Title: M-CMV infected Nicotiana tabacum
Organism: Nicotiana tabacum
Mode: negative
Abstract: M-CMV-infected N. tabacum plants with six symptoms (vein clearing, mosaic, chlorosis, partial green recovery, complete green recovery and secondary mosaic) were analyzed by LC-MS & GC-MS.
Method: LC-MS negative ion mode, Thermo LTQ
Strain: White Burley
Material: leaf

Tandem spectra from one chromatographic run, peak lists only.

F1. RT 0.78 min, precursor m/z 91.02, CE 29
30-100%: 90.65. 0-5%: 89.12 / 72.91 / 71.89.

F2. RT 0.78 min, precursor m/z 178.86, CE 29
30-100%: 134.86. 5-30%: 160.86 / 142.79. 0-5%: 88.88.

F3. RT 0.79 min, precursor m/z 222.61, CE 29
30-100%: 178.91 / 178.28 / 160.00. 5-30%: 222.81 / 204.96 / 121.82 / 208.82 / 199.84 / 177.03 / 204.07. 0-5%: 193.80 / 209.74 / 158.86 / 185.81.

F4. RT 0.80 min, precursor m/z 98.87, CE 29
30-100%: 98.69. 5-30%: 54.71.

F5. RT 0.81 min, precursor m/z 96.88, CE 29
30-100%: 96.69. 0-5%: 52.80.

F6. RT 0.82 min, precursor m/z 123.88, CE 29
30-100%: 61.65 / 79.68. 5-30%: 123.87.

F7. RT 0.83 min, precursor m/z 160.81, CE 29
30-100%: 116.76.

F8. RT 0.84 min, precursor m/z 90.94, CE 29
30-100%: 90.77. 0-5%: 70.90 / 71.93 / 61.06 / 72.88.

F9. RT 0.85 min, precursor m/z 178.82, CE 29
30-100%: 134.85. 5-30%: 160.85. 0-5%: 142.90.

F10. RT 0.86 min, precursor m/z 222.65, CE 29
30-100%: 178.65. 5-30%: 222.80 / 205.00. 0-5%: 121.87 / 208.93 / 199.73 / 200.55.

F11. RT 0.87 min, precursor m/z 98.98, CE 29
30-100%: 98.79. 0-5%: 54.73.

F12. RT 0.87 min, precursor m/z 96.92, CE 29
30-100%: 96.66. 0-5%: 52.69.

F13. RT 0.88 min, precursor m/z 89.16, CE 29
30-100%: 88.82. 0-5%: 75.01.

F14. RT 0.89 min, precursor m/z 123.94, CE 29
30-100%: 61.78 / 79.66. 5-30%: 78.91 / 123.81.

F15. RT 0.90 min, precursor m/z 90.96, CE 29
30-100%: 90.69. 0-5%: 76.95.

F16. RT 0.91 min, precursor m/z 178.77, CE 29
30-100%: 134.80. 5-30%: 86.75. 0-5%: 161.00.

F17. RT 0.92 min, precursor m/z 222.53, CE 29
30-100%: 178.70. 5-30%: 222.90 / 204.82 / 208.87 / 185.60. 0-5%: 200.07 / 204.08.

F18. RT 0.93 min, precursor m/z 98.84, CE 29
30-100%: 98.69. 0-5%: 54.71.

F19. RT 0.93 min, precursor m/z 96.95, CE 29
30-100%: 96.63. 0-5%: 52.72.

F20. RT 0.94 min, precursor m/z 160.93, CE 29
30-100%: 116.83.

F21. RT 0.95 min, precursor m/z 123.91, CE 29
30-100%: 61.66 / 79.54. 5-30%: 123.79.

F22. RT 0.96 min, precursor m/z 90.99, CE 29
30-100%: 90.71. 0-5%: 59.91 / 73.01.

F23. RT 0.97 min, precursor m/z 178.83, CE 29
30-100%: 134.84. 0-5%: 160.89 / 142.94.

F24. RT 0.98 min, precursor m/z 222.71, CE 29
30-100%: 178.74. 5-30%: 204.62 / 222.95 / 208.87. 0-5%: 199.88.

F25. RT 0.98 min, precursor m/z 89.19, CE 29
30-100%: 88.81. 0-5%: 70.89.

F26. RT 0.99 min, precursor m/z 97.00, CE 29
30-100%: 96.65. 0-5%: 52.72.

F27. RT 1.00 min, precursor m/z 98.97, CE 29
30-100%: 98.87. 5-30%: 54.79.

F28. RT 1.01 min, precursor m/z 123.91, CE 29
30-100%: 61.69 / 79.51. 5-30%: 123.92.

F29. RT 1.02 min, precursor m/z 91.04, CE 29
30-100%: 90.71. 0-5%: 76.89 / 60.07.

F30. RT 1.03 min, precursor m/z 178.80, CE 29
30-100%: 134.64. 5-30%: 160.81.

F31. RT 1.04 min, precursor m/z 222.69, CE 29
30-100%: 178.69. 5-30%: 222.84 / 205.04 / 160.89 / 208.84.

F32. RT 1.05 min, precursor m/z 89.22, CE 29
30-100%: 88.79.

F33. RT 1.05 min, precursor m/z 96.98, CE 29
30-100%: 96.69. 0-5%: 52.75.

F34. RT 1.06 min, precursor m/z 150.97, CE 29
30-100%: 150.90. 5-30%: 99.78.

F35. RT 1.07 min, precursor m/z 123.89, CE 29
30-100%: 61.77 / 79.72. 5-30%: 79.07 / 123.89.

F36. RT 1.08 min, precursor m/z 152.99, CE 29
30-100%: 153.03 / 51.70. 5-30%: 50.68 / 99.82 / 100.90. 0-5%: 108.77 / 105.51.

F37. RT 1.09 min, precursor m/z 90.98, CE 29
30-100%: 90.79. 0-5%: 75.99.

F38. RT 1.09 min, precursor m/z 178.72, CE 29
30-100%: 134.67. 5-30%: 160.95.

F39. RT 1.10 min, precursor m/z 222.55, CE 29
30-100%: 178.77. 5-30%: 222.92 / 205.08. 0-5%: 177.39.

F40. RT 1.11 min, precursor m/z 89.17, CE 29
30-100%: 70.90.

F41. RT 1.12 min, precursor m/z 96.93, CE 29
30-100%: 96.75. 0-5%: 52.78.

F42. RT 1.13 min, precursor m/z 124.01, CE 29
30-100%: 61.77 / 79.50. 5-30%: 123.84. 0-5%: 104.79.

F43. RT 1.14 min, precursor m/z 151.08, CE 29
30-100%: 150.83. 5-30%: 99.71 / 132.77 / 121.81 / 106.83. 0-5%: 135.89 / 130.74 / 133.98 / 50.19 / 131.91 / 119.84 / 88.79 / 107.94 / 123.01.

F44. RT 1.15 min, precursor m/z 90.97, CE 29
30-100%: 90.73. 0-5%: 88.96 / 75.94 / 58.90.

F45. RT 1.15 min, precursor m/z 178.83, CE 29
30-100%: 134.65. 5-30%: 160.88 / 142.86.

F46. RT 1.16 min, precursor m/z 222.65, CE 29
30-100%: 178.74. 5-30%: 205.01. 0-5%: 208.97 / 209.88 / 134.98.

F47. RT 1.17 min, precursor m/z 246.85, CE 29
30-100%: 203.02 / 160.98.

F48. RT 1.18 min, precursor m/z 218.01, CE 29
30-100%: 120.82.

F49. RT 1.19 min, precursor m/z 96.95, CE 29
30-100%: 96.70. 0-5%: 52.67.

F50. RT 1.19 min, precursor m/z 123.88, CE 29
30-100%: 61.69 / 79.67. 5-30%: 123.80.

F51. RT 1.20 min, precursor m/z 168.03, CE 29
30-100%: 123.78 / 147.79.

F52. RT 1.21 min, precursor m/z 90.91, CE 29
30-100%: 90.81. 0-5%: 88.89.

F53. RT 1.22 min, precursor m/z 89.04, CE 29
30-100%: 88.76. 5-30%: 87.82.

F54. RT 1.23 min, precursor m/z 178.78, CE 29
30-100%: 134.79. 5-30%: 162.81 / 160.87. 0-5%: 142.94 / 118.91 / 135.90 / 92.91.

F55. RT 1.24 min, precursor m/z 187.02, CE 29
30-100%: 124.94. 5-30%: 168.88 / 125.96.

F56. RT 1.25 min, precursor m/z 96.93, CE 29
30-100%: 96.69. 0-5%: 52.78.

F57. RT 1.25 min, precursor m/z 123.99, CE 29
30-100%: 61.71 / 79.57. 5-30%: 123.78. 0-5%: 104.90.

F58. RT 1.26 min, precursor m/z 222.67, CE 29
30-100%: 178.84 / 178.10. 5-30%: 135.87 / 205.10 / 204.21 / 222.91. 0-5%: 176.89 / 135.04.

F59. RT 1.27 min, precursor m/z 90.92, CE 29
30-100%: 90.84. 0-5%: 72.88 / 58.99.

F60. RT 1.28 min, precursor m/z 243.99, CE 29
30-100%: 225.99 / 117.95 / 163.91 / 95.79. 5-30%: 227.02 / 197.94 / 118.85 / 181.78 / 165.00 / 161.96. 0-5%: 80.79.

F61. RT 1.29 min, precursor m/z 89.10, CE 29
30-100%: 88.78. 0-5%: 75.93.

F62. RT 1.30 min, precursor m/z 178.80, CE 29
30-100%: 134.74. 5-30%: 160.92. 0-5%: 142.87.

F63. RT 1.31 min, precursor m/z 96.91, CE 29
30-100%: 96.73. 0-5%: 52.78.

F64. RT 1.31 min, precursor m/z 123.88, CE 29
30-100%: 61.77 / 79.57. 5-30%: 123.76. 0-5%: 104.88.

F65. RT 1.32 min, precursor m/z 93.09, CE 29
30-100%: 92.73. 0-5%: 90.05.

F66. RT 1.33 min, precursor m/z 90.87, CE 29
30-100%: 90.70. 0-5%: 76.95 / 76.05 / 58.95.

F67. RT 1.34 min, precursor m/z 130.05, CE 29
30-100%: 129.90. 0-5%: 82.87 / 84.88 / 110.87.

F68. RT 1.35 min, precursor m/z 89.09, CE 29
30-100%: 88.70. 0-5%: 74.90 / 58.96.

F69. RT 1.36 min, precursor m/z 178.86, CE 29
30-100%: 134.74. 5-30%: 160.91 / 148.96. 0-5%: 88.65 / 142.89 / 118.91.

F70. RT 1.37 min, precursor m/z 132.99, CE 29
30-100%: 132.85.

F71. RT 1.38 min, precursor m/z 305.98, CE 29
30-100%: 189.92 / 280.91 / 133.05 / 286.99 / 288.18 / 263.06 / 262.05. 5-30%: 279.16 / 188.95 / 286.03 / 306.21 / 288.94 / 193.15 / 206.02.

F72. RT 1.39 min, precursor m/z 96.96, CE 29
30-100%: 96.68. 0-5%: 52.79.

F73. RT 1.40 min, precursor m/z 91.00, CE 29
30-100%: 90.82. 0-5%: 61.05 / 58.90 / 60.00.

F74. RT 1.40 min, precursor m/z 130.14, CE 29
30-100%: 129.94. 5-30%: 128.99.

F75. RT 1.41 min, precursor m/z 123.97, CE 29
30-100%: 61.63 / 79.57. 5-30%: 123.86.

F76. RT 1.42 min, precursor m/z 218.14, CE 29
30-100%: 87.79. 5-30%: 145.96.

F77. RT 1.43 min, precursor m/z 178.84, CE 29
30-100%: 134.82 / 132.94. 5-30%: 160.94 / 142.92. 0-5%: 88.81 / 148.97.

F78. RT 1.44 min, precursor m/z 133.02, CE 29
30-100%: 132.86. 0-5%: 114.96.

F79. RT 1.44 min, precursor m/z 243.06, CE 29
30-100%: 170.89 / 162.78. 5-30%: 172.03 / 163.91 / 96.70.

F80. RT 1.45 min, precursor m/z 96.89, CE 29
30-100%: 96.71. 0-5%: 52.76.

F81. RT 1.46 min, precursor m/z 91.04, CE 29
30-100%: 90.82. 0-5%: 89.95.

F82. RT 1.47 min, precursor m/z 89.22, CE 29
30-100%: 88.67. 5-30%: 87.99.

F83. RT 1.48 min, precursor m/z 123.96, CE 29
30-100%: 61.62 / 79.64. 5-30%: 123.75.

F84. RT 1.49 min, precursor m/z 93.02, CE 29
30-100%: 92.79. 0-5%: 73.89.

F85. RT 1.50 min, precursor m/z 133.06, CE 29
30-100%: 132.90. 0-5%: 114.88.

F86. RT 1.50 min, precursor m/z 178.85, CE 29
30-100%: 134.70 / 132.88. 5-30%: 160.76 / 142.89. 0-5%: 118.76 / 88.72.

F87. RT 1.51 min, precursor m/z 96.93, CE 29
30-100%: 96.69. 0-5%: 52.67.

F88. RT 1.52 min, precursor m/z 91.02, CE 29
30-100%: 90.78. 0-5%: 71.04 / 77.02.

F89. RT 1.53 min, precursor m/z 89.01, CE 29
30-100%: 88.79. 0-5%: 70.89 / 76.00.

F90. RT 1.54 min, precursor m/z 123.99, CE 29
30-100%: 61.62 / 79.83. 5-30%: 79.14 / 123.90. 0-5%: 104.92.

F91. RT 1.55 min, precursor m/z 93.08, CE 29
30-100%: 92.84. 5-30%: 91.89.
